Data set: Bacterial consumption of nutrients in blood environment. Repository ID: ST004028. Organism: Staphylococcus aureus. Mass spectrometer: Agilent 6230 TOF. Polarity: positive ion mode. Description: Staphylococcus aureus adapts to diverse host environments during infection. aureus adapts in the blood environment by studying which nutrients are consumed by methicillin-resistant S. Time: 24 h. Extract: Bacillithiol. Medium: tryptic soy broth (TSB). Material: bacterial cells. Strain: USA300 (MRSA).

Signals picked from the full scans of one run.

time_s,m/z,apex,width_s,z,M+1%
734,130.603,2.3e4,8,-,-
734,509.263,2.0e4,10,1,35
734,543.370,1.2e4,8,1,34
734,212.178,1.1e4,9,-,-
734,569.310,1.0e4,12,-,-
734,513.252,9.1e3,11,-,-
734,619.432,7.7e3,12,-,-
734,627.353,7.3e3,9,-,-
734,527.283,7.3e3,10,-,-
734,56.050,6.5e3,9,-,-
735,201.164,2.1e4,10,-,-
735,278.217,1.7e4,47,1,32
735,157.171,1.0e4,9,-,-
735,215.150,8.8e3,5,-,-
735,217.160,8.7e3,5,-,-
735,134.086,8.1e3,27,-,-
735,151.131,7.2e3,121,-,-
735,482.397,6.6e3,8,-,-
736,440.256,1.2e4,7,-,-
736,231.175,1.1e4,9,-,-
737,206.170,4.3e4,7,1,18
737,75.079,3.0e4,16,-,-
737,320.253,7.4e3,14,-,-
737,237.210,7.4e3,11,-,-
738,83.048,1.4e4,50,-,-
738,230.157,1.0e4,12,-,-
739,485.365,3.6e4,8,1,34
739,267.190,2.0e4,7,-,-
739,282.284,1.5e4,97,1,23
739,253.205,6.1e3,7,-,-
739,524.357,6.1e3,7,-,-
739,331.235,5.9e3,11,-,-
740,250.199,2.7e4,7,2,27
740,190.160,1.1e4,9,-,-
740,535.356,1.0e4,7,-,-
740,142.096,7.6e3,12,-,-
740,499.380,7.3e3,8,-,-
740,138.991,6.7e3,61,-,-
741,249.213,3.3e4,9,-,-
741,330.236,1.4e4,12,-,-
741,216.177,1.4e4,10,-,-
741,163.004,9.5e3,42,-,-
741,369.252,8.3e3,8,-,-
741,397.236,6.2e3,7,-,-
741,264.110,6.2e3,44,-,-
741,227.117,6.2e3,5,-,-
741,431.173,6.1e3,7,-,-
742,221.155,1.7e4,6,-,-
742,258.188,1.4e4,11,-,-
742,199.138,7.5e3,6,-,-
743,75.086,3.0e4,8,-,-
743,262.185,1.7e4,133,-,-
743,265.194,1.5e4,11,-,-
743,159.152,9.2e3,9,-,-
743,213.121,6.0e3,7,-,-
743,359.233,5.8e3,11,-,-
743,266.177,5.8e3,18,-,-
744,145.135,1.6e4,12,-,-
744,189.086,6.7e3,13,-,-
744,227.178,6.5e3,10,-,-
745,172.146,1.5e4,7,-,-
745,103.085,1.2e4,10,-,-
746,299.239,4.2e4,8,1,21
746,728.435,9.8e3,7,1,51
746,322.188,8.9e3,13,-,-
746,733.795,5.8e3,7,3,104
747,294.208,4.2e4,8,-,-
747,89.106,3.0e4,7,-,-
747,322.233,7.1e3,10,-,-
747,213.165,6.9e3,6,-,-
747,187.158,6.7e3,10,-,-
747,412.332,5.8e3,8,-,-
748,228.177,2.1e4,6,-,-
748,411.329,1.3e4,9,-,-
748,295.217,1.2e4,32,-,-
748,286.196,6.1e3,12,-,-
749,132.120,1.4e4,6,-,-
749,359.297,8.9e3,8,-,-
749,321.145,6.4e3,19,-,-
750,409.253,7.4e3,5,-,-
751,103.089,1.1e4,16,-,-
751,258.193,6.6e3,4,-,-
752,281.204,1.3e4,9,-,-
752,499.380,1.0e4,7,1,34
752,273.195,5.9e3,8,-,-
753,340.253,8.5e3,4,-,-
753,1155.165,7.2e3,6,2,115
753,313.228,5.9e3,26,-,-
754,234.186,3.3e4,5,-,-
754,243.189,2.2e4,7,2,23
754,763.125,6.4e3,5,3,140
754,272.204,6.1e3,13,-,-
754,109.080,6.0e3,4,-,-
755,170.168,2.6e4,9,-,-
755,249.213,1.8e4,6,-,-
755,277.207,1.0e4,13,-,-
755,1084.468,7.6e3,173,-,-
755,343.246,7.2e3,6,-,-
755,127.121,6.7e3,4,-,-
756,225.133,1.3e4,4,-,-
756,196.143,6.4e3,5,-,-
757,220.111,3.3e4,6,-,-
757,106.088,2.8e4,5,-,-
757,292.256,1.5e4,8,-,-
757,199.136,7.8e3,18,-,-
757,211.162,7.0e3,11,-,-
758,287.215,2.1e4,5,-,-
758,260.203,1.5e4,5,-,-
758,373.253,1.1e4,5,-,-
759,210.162,3.8e4,6,-,-
759,94.592,2.4e4,4,-,-
759,269.203,2.0e4,6,-,-
759,185.179,1.4e4,6,-,-
759,123.613,1.0e4,4,-,-
759,1033.520,9.2e3,6,1,39
759,1033.854,7.0e3,4,-,-
760,215.191,2.1e4,7,-,-
760,432.269,1.1e4,6,-,-
760,448.262,8.5e3,46,-,-
760,775.398,8.5e3,5,-,-
760,775.647,7.4e3,5,-,-
760,222.163,6.6e3,7,-,-
760,142.134,6.1e3,5,-,-
760,1040.469,6.0e3,5,1,91
761,224.181,3.9e4,6,1,20
761,614.405,6.2e3,4,-,-
762,178.139,1.3e4,6,-,-
762,543.157,7.2e3,13,-,-
762,438.277,7.1e3,4,-,-
763,324.103,3.2e4,13,1,14
763,186.164,2.8e4,5,-,-
763,341.119,2.5e4,10,-,-
763,212.180,2.5e4,6,-,-
763,126.103,2.3e4,5,-,-
763,201.177,1.3e4,3,-,-
764,257.204,3.9e4,5,1,24
764,115.114,1.3e4,4,-,-
764,226.194,7.3e3,8,-,-
764,270.222,6.7e3,4,-,-
765,183.094,1.4e4,11,-,-
765,303.210,1.3e4,4,-,-
765,832.394,1.2e4,187,-,-
765,322.194,1.1e4,15,-,-
765,310.207,1.0e4,6,-,-
765,230.156,8.9e3,4,-,-
765,323.216,8.8e3,5,-,-
765,364.339,8.4e3,4,-,-
765,556.288,8.4e3,14,-,-
765,996.418,7.7e3,159,-,-
765,199.139,7.1e3,6,-,-
765,1085.473,6.0e3,6,-,-
766,159.116,4.5e4,5,2,15
766,244.173,2.1e4,5,-,-
766,339.212,1.3e4,11,-,-
766,314.240,7.2e3,8,-,-
766,217.591,7.1e3,22,-,-
767,317.225,5.0e4,5,1,24
767,175.148,1.9e4,5,-,-
767,603.345,8.6e3,15,1,40
767,809.378,6.7e3,4,-,-
768,243.111,9.2e3,19,-,-
769,430.250,7.6e3,162,-,-
770,51.058,4.9e4,5,-,-
770,58.065,4.6e4,5,-,-
770,202.196,3.3e4,5,-,-
770,220.207,2.7e4,6,-,-
770,168.149,1.5e4,6,-,-
770,115.121,1.1e4,17,-,-
770,262.191,9.6e3,5,-,-
770,350.331,6.4e3,15,-,-
770,776.149,6.4e3,4,-,-
770,289.229,6.3e3,4,-,-
770,775.899,6.2e3,5,2,78
770,1034.523,6.0e3,9,-,-
771,384.271,5.3e4,5,1,24
771,94.601,3.2e4,6,-,-
771,331.241,2.4e4,7,-,-
771,114.612,2.4e4,5,-,-
771,78.578,1.3e4,5,-,-
771,99.088,9.1e3,6,-,-
771,172.623,6.1e3,4,-,-
772,217.208,5.2e4,6,-,-
773,85.586,3.2e4,5,-,-
773,113.108,2.1e4,10,-,-
773,287.250,2.0e4,8,-,-
773,71.571,1.3e4,4,-,-
773,179.630,1.1e4,5,-,-
773,617.336,1.1e4,10,1,44
773,409.270,9.9e3,6,-,-
774,216.212,4.9e4,4,-,-
774,425.296,2.3e4,9,1,28
774,358.253,9.6e3,6,-,-
774,132.135,8.2e3,18,-,-
774,599.326,7.6e3,10,-,-
774,241.207,7.0e3,4,-,-
774,964.469,7.0e3,162,-,-
775,195.164,2.8e4,5,-,-
775,206.170,1.3e4,7,-,-
775,381.261,8.4e3,6,-,-
775,389.273,7.3e3,4,-,-
